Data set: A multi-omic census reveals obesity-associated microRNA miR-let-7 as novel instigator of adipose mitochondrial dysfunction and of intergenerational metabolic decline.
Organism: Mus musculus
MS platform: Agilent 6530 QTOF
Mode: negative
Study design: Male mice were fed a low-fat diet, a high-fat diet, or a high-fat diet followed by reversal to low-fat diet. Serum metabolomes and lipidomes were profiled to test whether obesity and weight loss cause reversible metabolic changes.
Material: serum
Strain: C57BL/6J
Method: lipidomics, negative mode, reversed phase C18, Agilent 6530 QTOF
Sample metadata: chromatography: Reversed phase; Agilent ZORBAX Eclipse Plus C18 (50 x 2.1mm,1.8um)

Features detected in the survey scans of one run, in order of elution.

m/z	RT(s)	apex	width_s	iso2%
253.031	455	1.4e3	10	-
225.016	455	1.4e3	8	-
696.609	456	1.4e3	8	-
423.420	457	2.4e3	8	-
321.002	457	1.6e3	10	-
203.027	457	1.7e3	13	-
202.030	457	1.2e3	10	-
454.115	457	1.1e3	5	-
808.625	458	2.9e3	9	-
972.669	458	1.4e3	8	-
305.165	458	1.4e3	4	-
403.122	458	1.2e3	8	-
747.591	458	1.2e3	10	-
632.598	458	1.2e3	14	-
930.725	458	2.7e3	7	-
695.607	458	1.7e3	6	-
179.056	458	1.3e3	7	-
307.026	458	1.2e3	4	-
282.250	459	1.5e3	4	-
869.663	459	1.4e3	9	-
151.002	459	1.2e3	2	-
856.687	459	2.4e3	8	-
892.684	459	2.3e3	8	-
849.660	460	3.2e3	8	-
931.727	460	1.6e3	8	-
746.594	460	1.4e3	8	-
669.004	460	1.4e3	48	-
902.713	460	1.1e3	9	-
567.010	460	1.1e3	34	-
221.001	461	1.5e3	11	-
101.003	462	1.9e3	16	-
531.001	463	1.2e3	26	-
299.146	463	1.2e3	4	-
179.056	463	1.6e3	7	-
130.945	463	1.6e3	84	-
444.984	463	1.4e3	38	-
403.009	463	1.4e3	7	-
441.000	463	1.2e3	28	-
161.044	463	1.1e3	10	-
219.007	464	1.5e3	16	-
546.020	464	1.3e3	10	-
340.125	465	1.2e3	16	-
101.000	465	1.9e3	2	-
796.631	466	1.5e3	12	-
311.169	466	1.4e3	34	-
806.607	466	1.3e3	8	-
746.614	466	1.3e3	7	-
745.630	466	1.3e3	10	-
146.971	466	1.2e3	11	-
423.136	466	1.2e3	10	-
718.613	467	1.6e3	11	54
233.033	467	1.1e3	2	-
784.629	467	1.1e3	11	-
668.612	467	2.2e3	10	-
382.013	467	1.7e3	53	-
822.644	467	1.3e3	11	-
155.003	468	2.2e3	9	-
744.629	468	2.0e3	9	-
219.006	468	1.6e3	26	-
832.625	468	2.0e3	7	-
669.603	468	1.1e3	8	-
302.999	468	1.1e3	6	-
282.252	469	1.7e3	14	-
227.201	469	1.5e3	16	-
772.660	469	1.3e3	7	-
134.047	469	1.3e3	28	-
691.598	469	1.2e3	4	-
1010.756	469	2.9e3	8	-
736.601	469	1.3e3	2	-
240.977	469	1.1e3	9	-
650.608	470	1.3e3	7	-
567.005	470	1.2e3	10	-
299.142	470	1.2e3	4	-
511.354	470	1.2e3	6	-
121.032	470	1.9e3	101	-
241.217	470	1.3e3	19	-
738.658	471	3.1e3	11	-
742.649	471	2.2e3	9	-
269.246	471	1.5e3	17	-
253.032	471	1.4e3	6	-
321.000	471	1.8e3	13	-
660.580	471	1.7e3	7	-
367.357	471	1.3e3	14	-
489.282	472	1.7e3	43	-
739.662	472	1.6e3	11	-
284.267	472	1.2e3	65	-
678.636	473	1.2e3	7	-
1173.850	473	1.2e3	7	-
656.876	473	1.1e3	11	-
834.637	473	1.3e3	10	-
217.122	474	2.7e3	13	-
179.060	474	1.4e3	8	-
100.999	474	1.7e3	3	-
365.033	474	1.2e3	12	-
202.033	475	1.4e3	5	-
485.006	476	1.3e3	27	-
159.078	476	1.5e3	3	-
701.017	476	1.4e3	3	-
288.015	477	1.2e3	8	-
225.023	477	1.2e3	7	-
285.180	477	2.2e3	13	-
365.025	478	1.3e3	4	-
444.985	478	1.5e3	30	-
321.004	478	1.4e3	4	-
248.963	479	2.2e3	4	-
283.030	479	2.0e3	4	-
337.229	479	1.7e3	51	-
684.978	479	1.2e3	28	-
307.024	479	1.2e3	7	-
181.068	479	1.1e3	6	-
447.033	480	1.3e3	38	-
340.125	480	1.2e3	15	-
240.978	480	1.2e3	4	-
240.095	480	1.2e3	2	-
234.976	480	1.3e3	15	-
146.972	480	1.2e3	6	-
449.000	481	1.7e3	41	-
417.036	481	1.5e3	37	-
233.029	481	1.3e3	17	-
283.033	481	2.0e3	10	-
441.001	482	1.4e3	20	-
241.215	482	1.2e3	5	-
299.148	482	1.2e3	6	-
155.029	483	1.4e3	2	-
765.623	483	1.2e3	8	-
220.999	483	1.8e3	24	-
397.228	483	1.2e3	19	-
505.001	483	1.2e3	69	-
217.122	484	2.7e3	6	-
722.663	484	2.6e3	11	-
421.158	484	1.8e3	36	-
447.031	484	1.3e3	8	-
421.155	484	1.8e3	8	-
203.027	484	1.6e3	16	-
138.021	484	1.5e3	52	-
658.588	484	3.0e3	6	42
283.031	484	2.2e3	6	-
101.001	484	2.1e3	2	-
363.250	484	1.1e3	57	-
195.085	485	1.2e3	8	-
233.031	485	1.2e3	5	-
736.628	485	2.2e3	4	-
155.002	485	2.1e3	13	-
440.997	485	1.4e3	4	-
736.622	486	2.0e3	4	-
253.032	486	1.8e3	22	-
686.606	486	1.4e3	9	-
546.018	486	1.3e3	29	-
664.623	486	2.2e3	10	-
305.163	486	1.7e3	9	-
531.001	486	1.4e3	18	-
181.069	486	1.1e3	9	-
227.201	487	1.1e3	36	-
692.643	487	1.6e3	9	-
810.651	487	1.2e3	15	-
786.669	488	1.8e3	9	-
195.081	488	1.1e3	7	-
713.644	488	1.1e3	16	-
756.667	488	2.8e3	8	-
826.624	488	2.5e3	7	36
146.974	488	1.1e3	5	-
101.000	489	1.8e3	5	-
269.089	489	1.7e3	51	-
225.017	489	1.4e3	4	-
366.995	489	1.3e3	8	-
726.970	489	1.1e3	14	-
449.003	490	1.5e3	12	-
762.624	490	1.4e3	8	-
288.020	490	1.2e3	6	-
240.982	490	1.1e3	8	-
692.652	491	1.8e3	5	-
806.648	491	1.7e3	9	-
725.642	491	1.6e3	11	-
365.031	491	1.3e3	13	-
724.648	491	2.2e3	11	-
283.035	491	2.1e3	10	-
417.034	491	1.2e3	3	-
755.658	491	1.1e3	11	-
155.002	492	2.9e3	25	-
202.031	492	1.1e3	7	-
504.999	493	1.4e3	23	-
567.008	493	1.3e3	14	-
608.991	493	1.2e3	41	-
1014.788	493	2.4e3	16	-
485.011	493	1.2e3	3	-
422.134	494	2.6e3	57	-
113.990	494	1.8e3	150	-
720.647	494	1.5e3	10	-
965.999	494	1.5e3	80	-
155.028	494	1.2e3	9	-
367.001	494	1.1e3	6	-
337.231	494	1.6e3	9	-
311.169	494	1.4e3	19	-
174.003	495	1.8e3	55	-
297.084	495	1.4e3	40	-
1036.998	495	1.3e3	42	-
1015.792	495	1.5e3	14	-
309.174	496	2.5e3	115	-
403.005	496	1.6e3	41	-
240.979	496	1.1e3	6	-
319.230	496	1.1e3	38	-
365.030	497	1.5e3	15	-
340.127	497	1.3e3	13	-
522.996	497	1.2e3	8	-
113.072	497	2.5e3	14	-
956.976	497	1.7e3	152	-
499.170	497	1.5e3	31	-
430.156	497	1.1e3	27	-
101.000	498	1.9e3	8	-
401.136	498	1.4e3	11	-
269.090	498	1.8e3	19	-
181.071	498	1.2e3	18	-
171.098	498	1.1e3	5	-
1038.790	499	1.5e3	9	-
806.993	499	1.2e3	99	-
403.119	499	1.1e3	37	-
225.017	500	1.6e3	6	-
217.122	500	2.6e3	22	-
98.941	501	1.2e3	76	-
581.021	501	1.1e3	3	-
192.958	501	1.1e3	11	-
792.865	501	1.1e3	4	-
448.999	502	1.8e3	10	-
701.020	502	1.5e3	30	-
773.661	502	1.3e3	8	-
240.980	502	1.2e3	5	-
697.651	502	2.5e3	8	-
146.971	502	1.4e3	27	-
171.099	502	1.1e3	11	-
101.020	503	1.5e3	10	-
477.467	503	1.5e3	9	-
287.994	503	1.4e3	4	-
387.197	503	1.2e3	3	-
672.604	503	1.4e3	7	50
269.247	503	1.3e3	12	-
198.974	503	1.1e3	15	-
403.003	504	1.9e3	25	-
746.641	504	1.5e3	10	-
523.002	504	1.2e3	19	-
238.998	504	1.3e3	17	-
202.033	504	1.3e3	8	-
195.084	504	1.2e3	11	-
520.963	504	1.1e3	12	-
401.134	504	1.1e3	2	-
118.970	505	1.7e3	64	-
716.630	505	1.5e3	13	-
366.998	505	1.4e3	11	-
682.637	505	1.2e3	13	-
794.650	505	1.6e3	11	-
824.662	505	1.3e3	11	-
454.117	505	1.2e3	36	-
448.999	506	1.9e3	6	-
678.638	506	1.3e3	10	-
680.648	507	2.4e3	14	-
138.020	507	1.5e3	4	-
311.169	507	1.4e3	43	-
282.251	507	1.5e3	5	-
487.301	507	1.1e3	10	-
142.117	508	1.1e3	6	-
240.095	508	1.1e3	5	-
283.032	508	2.6e3	39	-
113.072	509	2.4e3	5	-
766.689	509	1.3e3	13	-
710.022	510	1.6e3	11	-
365.031	511	1.4e3	5	-
695.637	512	2.3e3	9	-
309.172	512	2.3e3	4	-
684.978	512	1.2e3	49	-
220.996	512	1.6e3	5	-
197.050	513	2.2e3	9	-
499.175	513	1.1e3	4	-
321.001	513	2.0e3	43	-
225.018	513	1.4e3	8	-
751.008	513	1.4e3	85	-
239.000	513	1.1e3	8	-
203.027	514	1.5e3	9	-
628.021	514	1.4e3	71	-
397.226	514	1.3e3	57	-
649.004	514	1.2e3	6	-
146.974	514	1.2e3	4	-
710.023	514	1.4e3	24	-
602.977	514	1.1e3	83	-
401.135	514	1.1e3	7	-
520.970	516	1.3e3	7	-
454.118	516	1.2e3	8	-
253.034	516	1.6e3	11	-
421.157	517	1.9e3	18	-
447.030	517	1.4e3	32	-
130.945	517	1.3e3	13	-
341.110	517	2.3e3	35	-
219.008	517	1.5e3	15	-
447.034	517	1.4e3	3	-
240.099	517	1.1e3	7	-
340.124	518	1.5e3	61	-
233.032	518	1.4e3	22	-
499.168	518	1.2e3	5	-
223.140	518	2.7e3	7	-
269.087	518	1.6e3	9	-
301.007	518	1.3e3	16	-
269.245	518	1.1e3	6	-
489.281	519	1.4e3	18	-
1040.805	519	1.7e3	6	-
159.077	519	1.7e3	11	-
365.033	519	1.6e3	2	-
523.004	519	1.3e3	14	-
181.071	519	1.2e3	8	-
240.094	519	1.1e3	7	-
423.136	520	1.4e3	15	-
238.999	520	1.2e3	10	-
288.012	520	1.2e3	3	-
197.965	520	1.2e3	10	-
560.992	520	1.1e3	23	-
1016.806	521	1.6e3	15	-
692.655	522	2.3e3	11	-
712.658	522	1.8e3	3	-
197.963	522	1.4e3	16	-
1042.822	522	1.2e3	12	-
172.031	522	1.1e3	15	-
353.201	522	1.5e3	6	-
146.968	522	1.5e3	8	-
713.641	522	1.5e3	8	-
1017.809	522	1.2e3	14	-
694.664	523	2.6e3	12	32
686.618	523	2.0e3	6	43
365.029	523	1.6e3	13	-
307.027	523	1.5e3	6	-
401.137	523	1.2e3	15	-
221.000	524	1.9e3	29	-
698.623	524	1.3e3	14	-
712.666	524	1.2e3	2	-
764.637	524	1.2e3	8	-
781.709	524	1.1e3	11	-
730.645	524	1.7e3	9	-
757.669	524	1.3e3	10	-
745.003	524	1.2e3	20	-
694.670	525	2.6e3	8	-
808.665	525	2.0e3	10	-
499.168	525	1.1e3	9	-
423.133	525	1.5e3	8	-
447.032	525	1.3e3	4	-
234.975	525	1.2e3	9	-
780.706	526	2.4e3	11	-
283.030	526	2.4e3	9	-
376.099	526	2.0e3	3	-
379.084	526	1.1e3	3	-
195.083	526	1.3e3	10	-
233.029	526	1.3e3	12	-
198.975	526	1.1e3	26	-
642.995	527	1.3e3	59	-
731.010	527	1.1e3	36	-
356.966	527	1.1e3	18	-
223.140	527	2.5e3	2	-
284.990	528	1.3e3	6	-
225.016	528	1.6e3	9	-
444.987	528	1.6e3	4	-
482.154	528	1.5e3	5	-
478.990	528	1.1e3	15	-
364.976	528	1.1e3	17	-
240.095	528	1.1e3	7	-
142.115	528	1.1e3	8	-
101.000	529	2.4e3	7	-
341.113	529	1.8e3	3	-
546.022	529	1.2e3	4	-
383.172	529	1.1e3	7	-
113.071	530	2.4e3	6	-
421.161	530	1.6e3	7	-
487.304	530	1.1e3	23	-
608.992	530	1.3e3	29	-
307.029	530	1.2e3	6	-
649.010	531	1.7e3	45	-
146.968	531	1.2e3	5	-
478.993	531	1.2e3	4	-
297.081	532	1.5e3	18	-
234.974	532	1.1e3	2	-
217.122	532	2.6e3	9	-
269.091	532	1.8e3	10	-
155.028	532	1.6e3	8	-
282.975	532	1.1e3	2	-
138.020	533	1.4e3	116	-
269.246	533	1.2e3	14	-
219.008	533	1.4e3	12	-
238.997	534	1.3e3	10	-
438.969	534	1.2e3	52	-
192.959	534	1.2e3	42	-
454.117	534	1.8e3	107	-
179.057	534	1.8e3	68	-
374.019	535	1.1e3	7	-
269.087	535	1.7e3	3	-
520.967	535	1.4e3	30	-
311.165	535	1.2e3	6	-
605.004	536	1.2e3	30	-
716.038	536	1.3e3	41	-
284.990	536	1.2e3	5	-
774.673	536	1.2e3	7	-
305.162	537	1.7e3	5	-
181.071	537	1.3e3	5	-
130.944	537	1.4e3	36	-
301.009	537	1.3e3	33	-
134.046	537	1.1e3	28	-
319.230	537	1.1e3	24	-
